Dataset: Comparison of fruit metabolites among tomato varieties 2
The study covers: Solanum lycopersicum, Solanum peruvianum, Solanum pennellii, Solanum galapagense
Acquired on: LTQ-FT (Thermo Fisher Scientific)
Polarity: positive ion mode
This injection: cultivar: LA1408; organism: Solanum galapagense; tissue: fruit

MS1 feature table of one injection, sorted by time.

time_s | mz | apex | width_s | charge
2867 | 854.444 | 1.7e4 | 12 | -
2867 | 1218.935 | 1.6e4 | 7 | -
2867 | 394.322 | 1.2e4 | 27 | -
2867 | 510.444 | 1.1e4 | 17 | -
2867 | 1103.710 | 1.0e4 | 27 | -
2867 | 461.392 | 9.3e3 | 9 | -
2867 | 517.357 | 9.3e3 | 9 | -
2869 | 496.445 | 1.2e4 | 10 | -
2869 | 380.042 | 8.0e3 | 47 | -
2874 | 236.184 | 9.5e4 | 19 | -
2876 | 721.513 | 8.8e3 | 9 | -
2876 | 469.348 | 7.9e3 | 48 | -
2876 | 810.436 | 7.7e3 | 22 | -
2879 | 308.001 | 2.5e4 | 26 | -
2879 | 685.470 | 2.2e4 | 12 | -
2879 | 249.206 | 1.3e4 | 29 | -
2879 | 810.885 | 9.0e3 | 19 | -
2881 | 309.998 | 2.3e4 | 36 | -
2881 | 380.043 | 8.8e3 | 22 | -
2883 | 1101.662 | 7.5e3 | 14 | -
2885 | 381.036 | 2.2e4 | 29 | -
2885 | 1366.847 | 1.8e4 | 12 | -
2885 | 811.402 | 1.0e4 | 27 | -
2886 | 740.541 | 1.4e4 | 26 | -
2886 | 468.422 | 1.3e4 | 15 | -
2886 | 470.358 | 1.3e4 | 36 | -
2891 | 377.047 | 6.3e3 | 12 | -
2893 | 355.285 | 1.8e4 | 12 | -
2895 | 379.039 | 8.1e4 | 14 | -
2895 | 609.292 | 3.8e4 | 56 | 1
2895 | 810.606 | 1.2e4 | 54 | -
2896 | 720.508 | 3.5e4 | 16 | 1
2896 | 309.998 | 1.9e4 | 15 | -
2896 | 1101.663 | 6.9e3 | 12 | -
2896 | 235.175 | 5.7e3 | 26 | -
2896 | 376.056 | 5.1e3 | 10 | -
2896 | 720.488 | 4.5e3 | 9 | -
2898 | 685.470 | 3.0e4 | 14 | 1
2898 | 308.001 | 2.8e4 | 72 | -
2898 | 1124.645 | 1.4e4 | 22 | -
2898 | 1139.614 | 8.6e3 | 9 | -
2898 | 609.242 | 6.3e3 | 14 | -
2900 | 673.483 | 1.2e4 | 23 | -
2900 | 741.440 | 7.3e3 | 10 | -
2903 | 309.998 | 2.5e4 | 19 | -
2903 | 266.233 | 1.7e4 | 12 | -
2903 | 810.382 | 1.1e4 | 17 | -
2903 | 785.609 | 8.6e3 | 18 | -
2903 | 273.076 | 6.5e3 | 19 | -
2905 | 702.540 | 1.0e4 | 23 | -
2905 | 540.960 | 5.4e3 | 9 | -
2907 | 379.039 | 7.5e4 | 9 | -
2909 | 249.206 | 1.4e4 | 40 | -
2909 | 726.362 | 1.4e4 | 40 | -
2909 | 772.589 | 1.3e4 | 55 | -
2909 | 378.046 | 1.0e4 | 69 | -
2909 | 810.881 | 8.6e3 | 26 | -
2909 | 424.362 | 7.1e3 | 11 | -
2910 | 311.996 | 9.3e3 | 16 | -
2910 | 553.598 | 6.1e3 | 12 | -
2912 | 614.486 | 1.1e4 | 12 | -
2914 | 266.233 | 1.9e4 | 40 | -
2914 | 1140.619 | 7.4e3 | 21 | -
2914 | 611.277 | 6.5e3 | 7 | -
2916 | 811.401 | 6.9e3 | 14 | -
2917 | 378.019 | 6.6e3 | 58 | -
2919 | 236.184 | 1.0e5 | 21 | -
2919 | 1139.611 | 1.3e4 | 11 | -
2923 | 658.511 | 1.3e4 | 17 | -
2923 | 1101.657 | 6.8e3 | 19 | -
2923 | 376.023 | 6.5e3 | 19 | -
2925 | 1392.868 | 1.9e4 | 37 | -
2925 | 1103.709 | 1.0e4 | 10 | -
2926 | 1366.868 | 2.7e4 | 19 | -
2926 | 309.998 | 2.2e4 | 12 | -
2926 | 540.604 | 1.4e4 | 44 | -
2926 | 761.582 | 1.4e4 | 44 | -
2926 | 726.364 | 1.3e4 | 12 | -
2926 | 470.359 | 8.8e3 | 14 | -
2926 | 609.310 | 8.8e3 | 67 | -
2926 | 785.388 | 6.2e3 | 12 | -
2928 | 786.597 | 5.5e4 | 329 | 1
2930 | 377.045 | 6.7e4 | 16 | -
2931 | 785.611 | 6.2e3 | 10 | -
2933 | 614.487 | 1.4e4 | 17 | -
2935 | 379.039 | 7.9e4 | 31 | -
2935 | 1139.616 | 1.1e4 | 17 | -
2935 | 376.023 | 6.0e3 | 14 | -
2937 | 236.184 | 1.0e5 | 24 | -
2937 | 1367.869 | 2.2e4 | 31 | -
2937 | 1366.790 | 9.1e3 | 9 | -
2937 | 376.050 | 8.2e3 | 10 | -
2938 | 553.265 | 1.0e4 | 26 | -
2940 | 786.543 | 5.9e3 | 17 | -
2942 | 381.037 | 2.6e4 | 46 | -
2942 | 258.660 | 1.6e4 | 9 | -
2942 | 784.619 | 1.2e4 | 16 | -
2945 | 1366.853 | 4.7e4 | 47 | -
2945 | 309.999 | 2.5e4 | 48 | -
2945 | 759.592 | 2.2e4 | 35 | -
2945 | 785.573 | 1.9e4 | 37 | -
2945 | 469.347 | 7.8e3 | 23 | -
2945 | 307.997 | 4.1e3 | 14 | -
2947 | 570.459 | 1.7e4 | 19 | -
2947 | 785.556 | 7.8e3 | 25 | -
2951 | 236.184 | 8.5e4 | 7 | -
2951 | 1393.870 | 1.6e4 | 46 | -
2951 | 702.539 | 1.0e4 | 28 | -
2952 | 249.206 | 1.3e4 | 12 | -
2954 | 739.495 | 9.0e3 | 43 | -
2956 | 540.604 | 1.3e4 | 16 | -
2958 | 752.446 | 6.4e4 | 13 | 1
2958 | 247.118 | 3.3e4 | 11 | -
2958 | 752.428 | 9.1e3 | 13 | -
2959 | 380.041 | 8.2e3 | 28 | -
2959 | 1101.662 | 7.0e3 | 27 | -
2961 | 236.184 | 8.6e4 | 36 | -
2963 | 311.995 | 9.1e3 | 9 | -
2963 | 540.938 | 8.7e3 | 74 | -
2963 | 673.484 | 8.0e3 | 16 | -
2963 | 570.448 | 4.5e3 | 23 | -
2965 | 236.184 | 9.0e4 | 13 | -
2965 | 738.492 | 1.5e4 | 57 | -
2965 | 818.415 | 9.2e3 | 18 | -
2965 | 380.042 | 7.4e3 | 87 | -
2967 | 785.574 | 1.7e4 | 89 | -
2967 | 658.512 | 1.3e4 | 27 | -
2967 | 810.382 | 9.4e3 | 21 | -
2967 | 377.046 | 5.1e3 | 21 | -
2968 | 249.206 | 1.3e4 | 43 | -
2970 | 381.036 | 2.0e4 | 9 | -
2970 | 541.618 | 1.0e4 | 18 | -
2970 | 376.050 | 6.1e3 | 30 | -
2972 | 1368.857 | 9.1e3 | 16 | -
2975 | 614.486 | 1.8e4 | 19 | -
2981 | 438.379 | 1.0e4 | 9 | -
2981 | 786.578 | 7.9e3 | 32 | -
2982 | 308.001 | 2.5e4 | 74 | -
2982 | 336.327 | 2.4e4 | 16 | -
2982 | 309.998 | 2.1e4 | 18 | -
2982 | 726.362 | 1.0e4 | 12 | -
2982 | 818.416 | 9.0e3 | 7 | -
2982 | 810.886 | 8.7e3 | 18 | -
2984 | 273.076 | 1.1e4 | 23 | -
2988 | 438.380 | 1.4e4 | 12 | -
2988 | 812.423 | 8.7e3 | 12 | -
2988 | 785.554 | 7.0e3 | 9 | -
2990 | 1103.708 | 1.0e4 | 34 | -
2990 | 540.604 | 9.9e3 | 14 | 3
2991 | 785.609 | 9.7e3 | 49 | -
2991 | 378.020 | 7.7e3 | 60 | -
2991 | 1119.693 | 6.9e3 | 9 | -
2993 | 540.623 | 8.0e3 | 21 | -
2997 | 143.061 | 8.6e3 | 7 | -
2998 | 394.354 | 9.1e3 | 14 | -
3000 | 759.604 | 8.8e3 | 135 | -
3000 | 1366.771 | 7.7e3 | 18 | -
3002 | 1120.736 | 8.6e3 | 21 | -
3002 | 380.017 | 4.8e3 | 14 | -
3004 | 1393.875 | 1.1e4 | 33 | -
3006 | 526.433 | 1.6e4 | 34 | -
3007 | 470.359 | 7.6e3 | 16 | -
3009 | 1102.666 | 8.4e3 | 12 | -
3009 | 235.175 | 8.2e3 | 121 | -
3011 | 1367.856 | 3.3e4 | 71 | 1
3011 | 810.398 | 1.9e4 | 69 | -
3011 | 391.285 | 1.8e4 | 18 | -
3011 | 1139.616 | 1.1e4 | 44 | -
3011 | 609.240 | 8.6e3 | 23 | -
3014 | 810.436 | 7.7e3 | 18 | -
3014 | 611.277 | 5.6e3 | 32 | -
3018 | 391.285 | 1.6e4 | 23 | -
3020 | 553.263 | 9.4e3 | 21 | -
3020 | 758.508 | 8.3e3 | 21 | -
3020 | 376.050 | 6.4e3 | 41 | -
3021 | 784.605 | 2.0e4 | 53 | -
3021 | 307.998 | 5.7e3 | 16 | -
3023 | 382.030 | 1.6e4 | 9 | -
3023 | 379.035 | 1.3e4 | 39 | -
3023 | 236.178 | 6.7e3 | 27 | -
3023 | 608.270 | 5.9e3 | 29 | -
3025 | 1103.716 | 1.0e4 | 7 | -
3027 | 1071.863 | 8.5e3 | 43 | -
3027 | 376.023 | 5.6e3 | 20 | -
3028 | 759.557 | 3.8e4 | 133 | -
3028 | 607.267 | 1.9e4 | 71 | -
3028 | 748.518 | 1.8e4 | 39 | -
3028 | 438.381 | 1.2e4 | 37 | -
3028 | 1101.663 | 1.0e4 | 25 | -
3030 | 379.039 | 8.4e4 | 138 | -
3032 | 610.298 | 1.0e4 | 30 | -
3032 | 609.311 | 7.7e3 | 39 | -
3032 | 610.218 | 6.3e3 | 14 | -
3034 | 236.184 | 8.2e4 | 14 | -
3036 | 382.030 | 1.6e4 | 18 | -
3036 | 380.042 | 7.0e3 | 66 | -
3037 | 810.900 | 1.9e4 | 68 | -
3037 | 273.076 | 8.7e3 | 20 | -
3039 | 308.001 | 2.4e4 | 11 | -
3041 | 381.036 | 2.5e4 | 97 | -
